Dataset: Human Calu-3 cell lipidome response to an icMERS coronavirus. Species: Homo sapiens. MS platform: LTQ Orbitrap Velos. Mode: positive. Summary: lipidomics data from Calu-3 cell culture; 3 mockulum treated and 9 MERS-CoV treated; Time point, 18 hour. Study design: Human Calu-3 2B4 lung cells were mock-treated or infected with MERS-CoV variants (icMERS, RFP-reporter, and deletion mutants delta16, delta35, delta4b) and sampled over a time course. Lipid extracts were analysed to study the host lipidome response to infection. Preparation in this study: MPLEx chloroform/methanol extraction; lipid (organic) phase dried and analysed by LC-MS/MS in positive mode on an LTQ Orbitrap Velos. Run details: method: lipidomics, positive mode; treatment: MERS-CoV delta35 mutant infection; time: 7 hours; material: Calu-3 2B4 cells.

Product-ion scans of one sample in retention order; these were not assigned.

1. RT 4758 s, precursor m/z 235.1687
112.9078: 3
122.9811: 15
150.9843: 5
163.1948: 6
175.0575: 18
177.2209: 5
179.0571: 9
180.0277: 6
189.1270: 9
191.1073: 4
192.9770: 100
207.2390: 8
208.2356: 10
217.1461: 69
218.2044: 10

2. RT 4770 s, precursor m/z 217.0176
59.0551: 20
110.9934: 8
135.0357: 3
155.0610: 23
157.0962: 100
161.1286: 20
167.1165: 4
169.1093: 15
173.1166: 23
175.1869: 14
199.1493: 55

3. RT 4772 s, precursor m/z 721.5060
183.9567: 78
185.0130: 16
386.2515: 13
397.4550: 13
449.1266: 13
580.5900: 31
584.6505: 17
598.7399: 15
637.4562: 17
660.7120: 21
661.5247: 84
662.7943: 22
677.4947: 23
685.6221: 21
686.8218: 17
702.9396: 35
703.7772: 100
704.5938: 29

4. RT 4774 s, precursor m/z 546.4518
300.1624: 5
435.3137: 3
447.4626: 15
461.2056: 8
463.3803: 4
469.6527: 3
485.8836: 7
486.6780: 11
487.6515: 7
488.5103: 9
489.5638: 4
491.3438: 3
500.3884: 4
511.2913: 10
517.3703: 3
528.4826: 43
529.4802: 100

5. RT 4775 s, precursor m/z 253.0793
99.0861: 4
123.1025: 4
137.1431: 3
147.1253: 3
151.0088: 9
169.0234: 4
175.0505: 4
177.1191: 3
181.1217: 5
189.1739: 12
192.9923: 80
195.1429: 11
196.2439: 5
211.0331: 100
235.2649: 89
236.2325: 7

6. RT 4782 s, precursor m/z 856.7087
183.9667: 100
551.8799: 5
571.5584: 3
573.3185: 5
593.0221: 4
599.7042: 14
600.5491: 19
651.7350: 5
724.7610: 4
769.3426: 4
774.8015: 4
796.7336: 22
797.7213: 37
798.6401: 7
813.6760: 8
838.1820: 5
839.0278: 20
839.9785: 4

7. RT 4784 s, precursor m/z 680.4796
266.0540: 6
439.2758: 5
492.4153: 6
568.2371: 6
577.5214: 5
582.7299: 6
595.5543: 20
606.4284: 6
619.2718: 24
621.2579: 5
622.4894: 24
623.4549: 8
624.4771: 36
625.1697: 5
635.4741: 6
661.7644: 18
662.5572: 100
663.5286: 35

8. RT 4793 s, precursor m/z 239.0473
95.0971: 6
109.0182: 7
111.0774: 12
133.0486: 26
143.1418: 7
155.1252: 13
159.0467: 5
177.1497: 7
179.0247: 100
179.7824: 7
181.0713: 16
182.2112: 24
195.1891: 20
196.1767: 31
197.0398: 64
203.2191: 25
221.2564: 96
222.2693: 12

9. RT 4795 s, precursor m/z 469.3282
170.9764: 3
259.1882: 3
299.3268: 3
329.1749: 100
330.2568: 5
383.3129: 4
384.0567: 4
395.2734: 7
407.7960: 4
408.4454: 3
409.3612: 21
410.3110: 4
411.2838: 7
433.3637: 8
451.4563: 45
452.4721: 15
460.8848: 3

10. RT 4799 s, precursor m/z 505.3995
251.2734: 5
281.0893: 4
317.2298: 6
348.3227: 5
375.2836: 12
416.1201: 5
417.4529: 8
428.4357: 5
429.4024: 5
431.4132: 8
443.7411: 17
445.4076: 26
446.7640: 4
447.4474: 13
463.3709: 6
487.5112: 100
488.4190: 30
497.1397: 35

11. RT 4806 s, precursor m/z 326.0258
130.0697: 8
151.1617: 16
180.2104: 17
182.1025: 16
237.0353: 8
241.0249: 26
248.1961: 10
262.1323: 9
266.0630: 54
266.9593: 32
280.3464: 19
284.2567: 13
291.2444: 13
292.3614: 8
294.3631: 9
307.2816: 45
308.3196: 100
309.3651: 55

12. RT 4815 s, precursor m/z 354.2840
102.9807: 100
175.0177: 68
294.1535: 5
296.2890: 4
319.3487: 3
336.4044: 19
337.2977: 35

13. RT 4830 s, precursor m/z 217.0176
59.0493: 11
92.9019: 6
111.1470: 5
115.0364: 6
155.1130: 17
157.1426: 100
158.0720: 10
175.0552: 18
189.1408: 6
198.1329: 3
199.1187: 57
200.0782: 6
208.2211: 19

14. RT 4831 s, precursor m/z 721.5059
184.0485: 100
185.0302: 33
453.7272: 18
469.4288: 28
590.8707: 20
593.7018: 17
604.8532: 28
633.4932: 27
634.7621: 19
637.2787: 24
645.8090: 18
661.5499: 58
662.7496: 18
667.2576: 20
685.6352: 68
703.7075: 97
704.8535: 56
712.3708: 17

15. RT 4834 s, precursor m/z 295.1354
108.9920: 5
123.1043: 8
149.1360: 4
157.0515: 8
163.0842: 4
165.2133: 4
177.2297: 5
179.1737: 14
185.2055: 4
221.1714: 9
235.2040: 23
237.1314: 9
249.2405: 5
253.2139: 8
259.3243: 12
267.2992: 4
277.1749: 100
278.2420: 9

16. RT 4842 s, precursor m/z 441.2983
129.0289: 14
185.0131: 9
237.1116: 8
283.3339: 11
295.1800: 12
301.3458: 16
315.2809: 36
339.2962: 11
353.3174: 21
356.2721: 17
359.1497: 10
367.3101: 15
381.3266: 44
382.3637: 16
383.2609: 18
385.2686: 10
423.3369: 100
424.4089: 20

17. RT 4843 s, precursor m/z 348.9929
119.0238: 10
137.0624: 8
205.1679: 10
221.2797: 14
249.1498: 10
261.2434: 12
265.3068: 9
278.2514: 10
289.2793: 18
291.1212: 12
303.9642: 29
305.2082: 17
307.0266: 14
313.3037: 12
331.3075: 100
332.2511: 24
332.9360: 9
340.3345: 23

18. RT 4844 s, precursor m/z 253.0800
108.9263: 35
116.9677: 39
126.9372: 8
132.9627: 14
138.1278: 10
139.1111: 6
150.9556: 16
150.9729: 6
168.9839: 100
178.1593: 11
193.0024: 24
195.0991: 7
196.1693: 53
211.0301: 22
235.1304: 4
235.1680: 11
235.2171: 6
236.2014: 17

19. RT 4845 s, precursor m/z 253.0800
59.0292: 4
138.1755: 11
151.0450: 20
165.2111: 3
168.9628: 7
175.1016: 3
178.1438: 5
179.0847: 7
192.9844: 86
195.1044: 11
197.2167: 6
207.2221: 8
209.1281: 4
211.0290: 98
217.2570: 12
225.0656: 4
235.1808: 100
236.1841: 8

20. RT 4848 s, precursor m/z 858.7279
184.0122: 100
185.0022: 3
601.7924: 4
773.6318: 9
798.8220: 5
800.5236: 3
831.4597: 4
840.2629: 5
841.0175: 7
841.9439: 3

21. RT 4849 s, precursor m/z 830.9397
184.0732: 12
830.9406: 100

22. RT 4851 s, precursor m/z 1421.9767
641.7446: 50
821.6873: 100
847.7472: 32
899.8160: 28
1077.2715: 27
1084.3134: 32
1103.7251: 48
1110.0706: 29
1139.0288: 34
1297.6991: 48
1337.2954: 42
1339.6162: 49
1361.4468: 43
1364.7893: 30
1378.6460: 58
1386.8042: 70
1403.4152: 36
1404.5592: 48

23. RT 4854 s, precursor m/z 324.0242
123.0672: 17
137.1491: 7
179.9897: 8
208.1850: 9
235.1318: 6
247.1770: 8
264.1884: 33
265.1331: 11
266.2229: 15
267.2513: 8
268.2834: 12
279.9997: 6
282.2505: 15
289.3449: 14
295.3575: 10
305.2990: 38
306.3291: 100
307.2535: 36

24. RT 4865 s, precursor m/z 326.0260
222.9944: 3
223.9779: 4
224.9787: 34
266.0052: 42
266.9892: 100

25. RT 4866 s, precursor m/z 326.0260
192.1012: 9
208.1638: 10
233.2003: 7
237.1314: 6
241.1308: 7
251.2099: 15
266.0591: 48
267.1503: 13
268.1943: 16
281.1750: 7
284.0732: 11
289.3540: 7
290.1884: 10
291.2915: 8
307.2793: 42
308.2243: 100
309.3089: 20
316.2612: 7

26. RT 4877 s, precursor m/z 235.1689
123.1347: 3
138.1125: 4
148.0747: 3
175.1129: 17
177.0988: 8
189.1959: 7
193.0392: 100
200.1408: 3
217.2512: 18

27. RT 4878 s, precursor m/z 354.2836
103.0160: 100
175.1220: 54
296.2825: 5
319.3828: 5
336.3755: 19
337.3148: 29

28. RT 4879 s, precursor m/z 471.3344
209.1119: 8
237.1128: 9
270.2736: 37
271.2466: 16
309.2399: 9
313.2700: 10
330.2706: 17
341.2531: 9
383.3008: 12
386.1799: 15
389.2479: 12
397.1768: 10
411.2964: 32
412.6863: 15
413.3885: 13
441.1624: 10
453.3038: 100
454.3983: 12

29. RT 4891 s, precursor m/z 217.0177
107.1083: 5
108.9697: 6
115.0407: 18
128.0699: 4
129.1701: 7
130.0064: 6
135.1607: 9
145.0719: 8
153.1332: 12
155.0775: 69
157.1838: 100
159.0633: 11
173.0628: 67
175.1918: 12
199.1557: 56
200.0713: 31

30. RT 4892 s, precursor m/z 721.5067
184.1334: 68
457.3480: 17
547.5459: 18
581.7379: 15
597.5637: 17
607.5050: 18
619.6420: 21
636.8535: 17
639.5909: 50
641.8180: 15
661.5079: 66
662.3896: 42
663.7413: 47
678.6318: 19
685.7577: 46
702.8045: 54
703.6873: 100
704.9822: 26

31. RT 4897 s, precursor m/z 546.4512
226.2614: 5
401.1323: 4
447.3976: 28
458.4622: 7
461.2779: 13
465.4345: 8
474.5020: 8
483.4451: 5
486.3249: 12
487.3318: 4
488.4486: 13
490.5311: 5
502.4891: 4
516.4120: 5
528.4686: 57
529.4383: 100
530.2869: 14
538.9543: 5

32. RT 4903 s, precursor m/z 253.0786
109.0797: 4
111.0533: 4
123.0426: 10
133.1062: 7
137.1067: 7
147.1888: 4
169.0700: 17
175.1247: 15
177.0451: 7
181.1718: 4
193.0088: 85
194.1548: 10
195.1385: 18
207.1847: 10
210.2251: 7
211.0770: 100
235.1904: 93
236.1427: 20

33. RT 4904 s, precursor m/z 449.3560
85.1167: 12
99.1023: 11
141.1000: 43
142.0692: 31
143.1192: 8
289.0635: 13
290.1522: 46
291.2337: 37
308.2297: 18
309.2413: 22
333.2184: 7
389.2918: 49
391.2494: 22
403.3495: 7
413.3860: 12
431.3439: 100
432.3993: 12
433.0881: 9

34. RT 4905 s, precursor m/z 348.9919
108.9875: 20
149.0417: 13
175.0702: 11
193.1285: 18
195.1974: 8
206.0659: 8
233.0172: 7
243.2516: 7
250.9611: 8
261.1553: 13
267.0185: 9
275.1856: 7
289.1815: 26
291.0468: 8
293.1405: 7
331.3876: 100
332.2884: 8
340.2696: 24

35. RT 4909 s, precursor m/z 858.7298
184.0034: 100
797.9440: 4
798.7993: 3
800.8564: 6
840.7916: 10

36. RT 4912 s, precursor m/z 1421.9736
469.3716: 70
547.5614: 28
863.1510: 12
1120.3486: 18
1208.1884: 12
1239.3624: 35
1298.2109: 36
1300.6113: 16
1309.7339: 28
1332.7616: 13
1336.0352: 21
1340.4879: 23
1360.8588: 15
1362.5392: 24
1377.3818: 12
1386.1145: 12
1387.5736: 73
1403.4779: 100

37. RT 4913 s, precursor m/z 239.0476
123.0158: 9
133.0794: 11
136.9997: 9
138.0714: 7
151.0915: 9
164.0730: 13
177.1030: 9
179.0081: 97
181.0186: 11
182.1444: 10
183.1617: 7
193.1148: 19
195.0861: 7
196.0800: 26
197.1179: 33
203.2309: 16
221.0989: 100
222.1704: 16

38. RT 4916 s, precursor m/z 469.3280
170.9299: 4
295.1671: 4
329.1863: 100
330.2877: 11
363.8545: 4
381.4087: 4
384.1980: 5
391.4026: 4
395.2811: 6
408.4982: 6
409.3974: 16
411.3911: 8
425.3475: 4
433.4457: 6
450.1457: 3
451.4473: 41
452.4330: 14
453.1634: 4

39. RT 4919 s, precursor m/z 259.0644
97.0776: 4
109.1259: 6
131.0438: 5
135.1665: 11
137.1105: 7
141.1176: 19
149.1813: 20
157.0656: 7
177.1707: 7
199.0916: 10
200.1924: 16
215.1855: 14
217.1035: 59
222.1408: 18
241.2253: 100
242.1000: 68

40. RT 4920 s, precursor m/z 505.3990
255.2517: 4
269.2205: 4
341.1463: 5
345.3979: 5
393.4400: 7
420.3765: 10
421.3810: 7
423.1192: 12
423.9458: 4
445.3975: 21
446.9317: 21
457.3010: 4
463.2581: 5
469.4277: 11
487.4662: 100
488.4141: 29
489.3961: 6
497.2244: 32

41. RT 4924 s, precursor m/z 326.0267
223.9785: 4
224.9788: 36
266.0053: 44
266.9893: 100

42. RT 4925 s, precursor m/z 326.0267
166.1693: 12
192.2297: 16
214.2637: 12
216.2509: 11
225.1921: 19
251.2374: 11
266.1616: 81
267.0688: 36
268.2959: 14
276.9990: 10
281.2784: 10
284.0773: 22
289.3518: 13
290.3115: 16
292.3359: 10
307.3830: 22
308.2830: 100
309.3035: 55

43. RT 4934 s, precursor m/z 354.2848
102.9659: 100
175.0533: 45
294.2028: 4
295.1367: 3
310.1540: 4
336.2430: 14
337.2766: 28

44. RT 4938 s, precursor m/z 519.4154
123.0784: 5
263.2911: 4
267.2078: 5
331.1922: 8
333.3664: 6
391.4627: 5
425.5019: 6
434.1223: 12
435.3731: 7
437.2479: 5
457.4587: 5
459.3802: 27
461.3953: 10
474.5759: 6
477.2378: 7
483.5163: 16
501.5277: 100
502.5338: 20

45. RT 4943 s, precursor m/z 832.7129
184.0120: 100
355.0923: 8
356.2534: 4
561.5853: 11
576.6560: 5
578.7192: 5
631.1284: 4
689.6496: 5
709.0851: 5
714.8849: 4
747.6537: 14
769.5144: 5
772.7715: 10
774.7671: 7
789.6821: 5
814.7978: 22
815.9988: 14
823.9157: 6

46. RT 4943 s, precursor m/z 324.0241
222.9767: 31
238.9992: 8
264.0030: 45
264.9870: 100

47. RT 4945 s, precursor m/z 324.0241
108.0501: 5
123.1297: 6
127.1041: 5
164.8535: 8
196.1308: 6
210.1868: 5
218.1928: 5
225.1534: 4
251.1522: 8
264.2449: 19
265.1352: 7
271.3055: 5
282.0930: 16
289.2492: 10
290.2142: 8
305.3213: 31
306.2064: 100
307.2141: 35

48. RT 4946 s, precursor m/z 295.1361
135.0281: 4
139.1420: 5
149.0939: 7
159.1779: 6
165.0420: 5
179.0143: 12
181.1743: 9
221.2044: 7
223.1761: 7
235.1973: 14
237.1256: 8
239.0370: 9
249.1382: 14
253.1011: 7
259.2268: 9
267.2313: 4
277.2054: 100
278.2638: 21

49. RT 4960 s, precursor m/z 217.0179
95.0835: 4
99.1293: 5
111.0706: 12
155.1319: 26
157.1205: 100
173.0274: 21
175.1793: 12
199.0809: 70

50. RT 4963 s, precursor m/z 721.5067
183.9948: 100
507.5206: 15
533.4187: 22
547.5487: 18
574.6104: 21
606.7344: 20
636.4689: 16
637.3134: 27
653.5347: 22
661.6606: 93
662.4702: 23
677.9465: 26
685.8715: 32
687.2184: 14
693.6970: 15
702.8497: 85
703.7780: 81
704.6643: 28

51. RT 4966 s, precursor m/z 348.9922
109.1020: 47
138.1557: 48
149.9871: 47
184.9858: 69
206.0462: 49
253.1505: 49
288.9861: 100
305.9903: 45
326.1296: 40
331.2565: 69

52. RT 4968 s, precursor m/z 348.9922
123.0408: 7
176.9828: 6
193.2141: 7
195.0368: 16
203.1338: 6
261.1563: 8
267.1421: 18
270.8828: 10
275.2004: 13
279.2332: 6
285.3430: 8
289.1651: 15
291.1428: 19
292.3384: 12
303.3664: 9
307.1248: 14
311.1610: 17
331.2527: 100

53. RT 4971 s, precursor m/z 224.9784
97.1136: 4
113.0577: 3
137.1039: 3
151.1651: 12
165.1241: 13
167.0857: 4
182.2065: 9
183.1193: 17
196.7673: 9
207.1565: 100

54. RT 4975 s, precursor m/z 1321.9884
495.7562: 25
735.6522: 30
746.7922: 30
1050.1238: 46
1052.1282: 19
1060.0553: 33
1068.8907: 19
1081.0476: 38
1091.9508: 55
1151.7991: 34
1206.0092: 19
1231.7285: 39
1234.3219: 16
1264.0549: 100
1265.5088: 26
1276.2340: 45
1304.1096: 52
1305.0358: 78

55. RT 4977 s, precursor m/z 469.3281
171.0182: 2
248.1259: 2
287.1140: 2
329.1689: 53
330.2021: 4
335.2715: 2
337.2437: 3
339.2524: 2
351.2886: 3
381.2972: 3
387.1083: 3
395.2567: 3
409.3445: 8
410.2627: 4
451.3855: 18
452.4037: 4
460.1895: 2
469.3338: 100

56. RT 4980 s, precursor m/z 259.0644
135.1035: 15
139.0360: 4
173.9701: 19
177.1135: 60
181.1572: 15
199.1243: 82
200.9929: 14
203.0826: 10
211.1387: 14
212.1765: 6
213.1398: 18
215.1945: 7
216.0914: 7
217.1269: 62
231.2311: 21
241.1999: 100
242.1496: 33

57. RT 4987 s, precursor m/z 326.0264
223.9778: 4
224.9788: 34
266.0054: 44
266.9894: 100

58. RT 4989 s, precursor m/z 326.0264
123.1064: 7
175.1824: 10
181.0321: 9
197.2001: 8
212.1781: 10
241.0816: 6
248.2449: 7
251.2100: 15
252.1194: 11
266.1663: 42
267.1490: 20
268.2002: 6
281.2556: 9
291.2931: 12
307.2358: 16
308.1997: 100
309.2346: 73
318.3058: 10

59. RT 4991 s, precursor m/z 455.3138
209.0623: 8
279.2404: 9
293.1950: 7
299.2648: 9
315.1827: 26
329.2669: 9
370.1573: 8
371.2864: 11
373.0508: 12
381.1786: 13
395.4321: 16
397.2775: 13
411.0729: 8
419.4183: 12
420.6857: 7
427.4119: 7
437.4852: 100
438.4301: 11

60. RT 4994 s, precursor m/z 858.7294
183.9897: 100
474.6595: 3
594.4771: 5
600.6434: 5
602.6973: 3
672.6992: 5
717.7719: 5
797.9388: 3
798.7831: 5
799.6832: 4
812.7991: 4
839.7399: 4
840.9417: 14
841.8648: 6
849.7420: 3

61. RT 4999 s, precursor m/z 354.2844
103.0204: 100
175.0837: 56
294.3154: 5
297.1327: 4
336.2288: 21
337.3391: 36

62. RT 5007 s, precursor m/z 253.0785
97.0928: 6
99.1003: 4
121.0236: 3
138.0848: 5
168.9893: 20
175.1212: 8
178.2200: 5
181.1182: 4
193.0467: 81
195.0784: 13
196.2415: 14
197.2234: 5
209.1750: 3
211.0686: 100
211.8448: 5
217.1964: 12
235.1790: 91
236.2185: 5

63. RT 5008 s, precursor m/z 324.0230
123.0286: 10
138.0772: 15
180.0963: 16
222.2754: 10
239.0914: 12
250.1840: 20
254.1439: 8
261.2475: 19
263.2732: 10
264.0652: 32
264.9424: 20
278.2661: 9
279.3208: 10
282.2104: 14
289.3496: 9
305.3208: 31
306.3341: 100
315.3228: 9

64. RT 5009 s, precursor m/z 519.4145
347.3446: 10
371.4140: 8
379.3264: 6
434.1133: 7
435.2549: 7
436.7847: 7
437.4101: 8
445.4486: 19
459.4571: 43
461.2722: 33
462.4905: 8
473.4112: 9
475.6822: 7
482.5800: 9
489.3315: 7
501.5106: 100
502.4498: 21
503.3516: 10

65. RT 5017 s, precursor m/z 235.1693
141.1526: 3
152.0800: 4
157.0335: 12
159.1636: 5
175.1380: 10
176.1926: 7
177.2291: 14
189.2032: 7
192.9836: 100
194.1671: 6
217.2356: 45
218.2087: 16

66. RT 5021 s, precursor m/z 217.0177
111.0481: 5
118.9404: 5
149.1048: 6
155.0537: 18
157.0750: 100
157.8492: 11
171.1522: 24
173.0499: 50
175.1110: 26
176.0998: 9
179.9259: 6
198.1145: 6
199.1063: 59
200.0807: 14

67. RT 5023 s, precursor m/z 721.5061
166.1013: 24
184.1093: 53
465.4720: 39
474.5731: 26
576.7622: 18
597.6313: 18
617.7887: 22
630.6364: 19
636.4399: 28
637.3162: 21
647.5997: 23
659.5240: 20
661.6089: 55
663.7288: 34
702.8223: 84
703.6928: 100
704.8259: 63
712.1800: 25

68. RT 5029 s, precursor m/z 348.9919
148.9753: 7
193.0777: 10
253.0212: 15
261.0154: 7
265.1631: 12
267.0390: 8
279.1864: 12
288.3271: 14
289.1980: 29
291.0815: 29
303.3598: 11
307.2035: 7
313.2919: 10
321.1993: 29
330.3328: 21
331.3351: 100
332.2971: 9
340.6815: 8

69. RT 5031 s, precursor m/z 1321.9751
310.3122: 34
380.3214: 47
564.4517: 55
755.9506: 53
795.4516: 49
926.7627: 36
966.1909: 41
1132.2067: 44
1190.8682: 51
1237.4613: 33
1248.2081: 47
1251.0760: 100
1261.2303: 37
1262.1935: 63
1264.1472: 41
1277.0598: 50
1286.3677: 76
1304.2811: 67

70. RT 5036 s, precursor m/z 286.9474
104.9921: 100
177.0675: 24
204.9571: 3
205.0439: 3
224.9653: 5

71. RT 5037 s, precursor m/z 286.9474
105.0081: 63
124.1154: 7
127.0433: 21
134.0697: 7
135.1243: 7
157.1078: 8
175.1944: 6
205.1721: 7
213.1822: 13
225.0104: 9
227.1480: 58
237.0406: 10
243.2421: 16
244.2163: 25
245.2668: 31
252.1094: 7
269.2285: 100
270.3055: 39

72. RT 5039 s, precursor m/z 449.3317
85.1059: 8
141.1133: 32
142.1619: 30
289.2070: 29
290.1361: 50
291.2235: 56
308.2921: 18
309.2069: 23
364.0914: 10
365.2150: 7
367.2145: 10
383.4685: 8
389.3815: 36
391.3394: 13
403.4057: 8
421.3449: 9
431.4388: 100
432.5082: 13

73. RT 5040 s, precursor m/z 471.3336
255.1837: 13
271.2590: 14
283.1932: 17
295.2195: 11
309.1526: 13
329.2564: 11
330.2674: 20
331.1702: 15
341.0445: 16
383.2902: 15
386.1088: 33
388.9549: 14
395.2072: 12
397.3366: 11
411.1686: 59
412.2142: 19
453.3285: 100
454.3468: 38

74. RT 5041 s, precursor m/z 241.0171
125.0945: 4
139.1506: 5
151.1101: 3
167.0665: 8
171.0982: 6
181.0369: 91
182.0605: 51
183.1806: 6
195.2189: 13
199.1309: 25
205.1471: 17
222.2787: 11
223.1901: 100
224.0545: 6
